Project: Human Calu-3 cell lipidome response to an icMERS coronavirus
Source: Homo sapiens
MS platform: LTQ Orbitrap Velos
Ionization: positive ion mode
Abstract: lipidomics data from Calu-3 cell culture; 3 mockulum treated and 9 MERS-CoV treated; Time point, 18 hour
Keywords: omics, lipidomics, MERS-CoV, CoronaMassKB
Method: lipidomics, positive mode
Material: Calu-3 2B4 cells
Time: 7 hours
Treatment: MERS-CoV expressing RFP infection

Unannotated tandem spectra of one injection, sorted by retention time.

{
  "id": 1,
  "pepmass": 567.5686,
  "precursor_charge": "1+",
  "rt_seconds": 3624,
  "peak_mz": [310.378, 328.370, 548.631, 311.296, 283.309, 549.622, 329.346],
  "intensity": [100, 32, 28, 26, 22, 5, 3]
}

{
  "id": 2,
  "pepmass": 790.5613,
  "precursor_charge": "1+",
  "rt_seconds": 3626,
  "peak_mz": [605.646, 183.984, 184.992, 747.651, 186.013],
  "intensity": [100, 76, 16, 5, 3]
}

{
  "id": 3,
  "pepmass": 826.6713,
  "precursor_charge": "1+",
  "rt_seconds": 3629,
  "peak_mz": [184.073, 685.550, 185.076, 783.526, 222.013, 164.008, 120.965, 487.219, 186.077, 627.532],
  "intensity": [100, 17, 17, 16, 10, 9, 7, 7, 6, 5]
}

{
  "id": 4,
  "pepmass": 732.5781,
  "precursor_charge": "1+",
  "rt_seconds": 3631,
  "peak_mz": [365.342, 393.361, 364.356, 392.393, 714.705, 394.348, 366.323, 368.377, 369.390, 340.357],
  "intensity": [100, 91, 76, 56, 54, 54, 52, 36, 23, 22]
}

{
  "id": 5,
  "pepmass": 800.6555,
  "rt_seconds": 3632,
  "peak_mz": [183.996, 659.701, 185.043, 757.607, 782.778, 740.695, 186.015, 658.708, 741.671, 781.853],
  "intensity": [100, 27, 18, 16, 8, 6, 3, 3, 2, 2]
}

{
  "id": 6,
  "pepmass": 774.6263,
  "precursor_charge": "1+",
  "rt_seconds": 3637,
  "peak_mz": [184.073, 185.076, 186.077, 125.000],
  "intensity": [100, 14, 4, 3]
}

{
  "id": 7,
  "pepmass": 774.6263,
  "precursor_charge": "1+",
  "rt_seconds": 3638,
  "peak_mz": [184.036, 185.003, 505.461, 504.462, 731.622, 185.985],
  "intensity": [100, 17, 5, 3, 3, 3]
}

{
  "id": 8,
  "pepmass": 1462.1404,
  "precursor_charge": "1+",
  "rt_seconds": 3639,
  "peak_mz": [730.616, 731.667, 392.318, 732.690, 982.986, 981.891, 393.373, 590.672, 589.567, 364.320],
  "intensity": [100, 98, 78, 73, 61, 41, 38, 20, 20, 16]
}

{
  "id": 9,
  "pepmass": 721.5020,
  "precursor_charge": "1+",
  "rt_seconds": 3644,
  "peak_mz": [184.037, 185.024, 703.717, 580.584, 702.714],
  "intensity": [100, 9, 8, 6, 3]
}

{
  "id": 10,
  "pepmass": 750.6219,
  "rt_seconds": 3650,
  "peak_mz": [184.030, 185.015, 186.014, 626.712, 707.721],
  "intensity": [100, 25, 8, 7, 3]
}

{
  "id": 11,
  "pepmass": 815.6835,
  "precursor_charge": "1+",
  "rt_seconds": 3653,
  "peak_mz": [184.033, 797.768, 185.004, 186.022],
  "intensity": [100, 24, 24, 8]
}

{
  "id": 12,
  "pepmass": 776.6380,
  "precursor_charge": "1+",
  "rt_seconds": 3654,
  "peak_mz": [184.023, 652.719, 184.985, 185.965, 733.618],
  "intensity": [100, 37, 20, 4, 3]
}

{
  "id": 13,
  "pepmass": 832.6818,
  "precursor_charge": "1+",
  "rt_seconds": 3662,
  "peak_mz": [691.630, 773.567, 633.655, 789.576, 418.282, 647.742, 814.760, 183.937, 447.456, 446.486],
  "intensity": [100, 18, 15, 13, 13, 12, 10, 9, 9, 8]
}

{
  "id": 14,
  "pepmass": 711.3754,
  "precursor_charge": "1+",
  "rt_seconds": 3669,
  "peak_mz": [565.647, 337.310, 587.647, 694.170, 591.691, 613.682, 340.029, 319.367, 612.651, 590.723],
  "intensity": [100, 55, 49, 41, 33, 17, 15, 14, 10, 9]
}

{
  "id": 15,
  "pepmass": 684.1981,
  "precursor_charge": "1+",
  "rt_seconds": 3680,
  "peak_mz": [341.017, 359.027, 355.069, 221.084, 429.087, 149.044, 225.042, 281.050, 400.983, 285.009],
  "intensity": [100, 54, 52, 41, 26, 24, 21, 18, 16, 15]
}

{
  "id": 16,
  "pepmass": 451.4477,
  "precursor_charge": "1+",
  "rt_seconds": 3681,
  "peak_mz": [397.467, 377.444],
  "intensity": [100, 14]
}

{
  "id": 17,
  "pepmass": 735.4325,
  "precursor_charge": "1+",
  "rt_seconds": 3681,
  "peak_mz": [379.418, 361.417, 718.499, 322.030, 184.020, 717.743, 593.717, 611.639, 594.686, 589.624],
  "intensity": [100, 36, 27, 26, 24, 11, 9, 9, 9, 7]
}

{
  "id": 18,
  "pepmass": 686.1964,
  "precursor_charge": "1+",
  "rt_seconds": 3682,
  "peak_mz": [343.015, 341.017, 221.084, 357.067, 361.025, 355.069, 342.017, 359.027, 431.085, 149.044],
  "intensity": [100, 93, 63, 62, 56, 56, 56, 51, 47, 41]
}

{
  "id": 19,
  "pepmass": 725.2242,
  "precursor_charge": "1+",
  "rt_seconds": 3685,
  "peak_mz": [364.258, 681.558, 365.258, 707.605, 666.547, 361.240, 682.613, 362.380, 627.649, 600.707],
  "intensity": [100, 53, 49, 41, 34, 26, 26, 18, 15, 14]
}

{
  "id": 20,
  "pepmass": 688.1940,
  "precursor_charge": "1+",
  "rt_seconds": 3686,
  "peak_mz": [343.015, 357.067, 361.025, 344.015, 345.012, 341.017, 342.017, 221.084, 431.086, 223.080],
  "intensity": [100, 61, 56, 48, 41, 37, 37, 36, 35, 35]
}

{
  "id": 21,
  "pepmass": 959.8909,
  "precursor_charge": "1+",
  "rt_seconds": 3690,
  "peak_mz": [491.451, 941.845, 899.776, 942.854, 797.779, 798.763, 901.856, 900.778, 836.737, 875.714],
  "intensity": [100, 22, 20, 16, 15, 7, 7, 6, 5, 5]
}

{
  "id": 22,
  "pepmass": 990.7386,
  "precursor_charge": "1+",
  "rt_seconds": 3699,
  "peak_mz": [972.899, 648.868, 810.849, 930.808, 918.978, 796.757, 828.810, 932.962, 867.505, 919.735],
  "intensity": [100, 23, 17, 12, 9, 9, 9, 8, 7, 7]
}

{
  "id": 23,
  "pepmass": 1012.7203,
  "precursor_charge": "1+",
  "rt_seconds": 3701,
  "peak_mz": [1012.723, 850.671, 851.675, 852.680],
  "intensity": [100, 18, 9, 1]
}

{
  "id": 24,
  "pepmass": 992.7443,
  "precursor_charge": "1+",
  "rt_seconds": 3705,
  "peak_mz": [974.812, 975.966, 933.754, 810.683, 932.797, 649.857, 916.702, 812.805, 369.397, 957.922],
  "intensity": [100, 96, 38, 37, 33, 20, 20, 20, 19, 18]
}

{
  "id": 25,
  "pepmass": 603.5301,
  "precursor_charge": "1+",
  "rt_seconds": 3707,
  "peak_mz": [603.527, 95.085, 135.116, 109.101, 121.101, 265.252, 97.101, 149.132, 247.241, 123.116],
  "intensity": [100, 56, 41, 39, 39, 39, 31, 22, 19, 17]
}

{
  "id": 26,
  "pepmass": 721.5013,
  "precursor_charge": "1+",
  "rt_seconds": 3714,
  "peak_mz": [184.012, 580.679, 703.763, 185.000, 663.759, 702.845, 661.617, 704.813, 579.787, 367.442],
  "intensity": [100, 20, 13, 10, 5, 5, 5, 4, 4, 4]
}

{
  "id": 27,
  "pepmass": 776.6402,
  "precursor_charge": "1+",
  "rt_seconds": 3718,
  "peak_mz": [183.982, 652.712, 184.993, 185.994, 733.611],
  "intensity": [100, 30, 21, 5, 3]
}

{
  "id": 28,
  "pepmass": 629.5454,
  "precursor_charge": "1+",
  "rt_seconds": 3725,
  "peak_mz": [313.251, 629.543, 387.288, 201.163, 295.241, 215.179, 331.262, 262.252, 173.132, 159.116],
  "intensity": [100, 50, 25, 22, 19, 19, 9, 9, 9, 9]
}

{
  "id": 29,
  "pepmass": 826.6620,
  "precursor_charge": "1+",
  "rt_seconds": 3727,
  "peak_mz": [685.696, 183.991, 826.654, 627.591, 684.753, 683.685, 725.602, 184.964, 767.619],
  "intensity": [100, 39, 23, 9, 7, 4, 4, 3, 3]
}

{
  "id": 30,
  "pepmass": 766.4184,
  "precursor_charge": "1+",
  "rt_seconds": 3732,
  "peak_mz": [184.073, 723.527, 164.008, 120.966, 146.981, 668.472, 707.495, 603.573, 625.556, 295.318],
  "intensity": [100, 34, 32, 20, 19, 19, 15, 9, 9, 8]
}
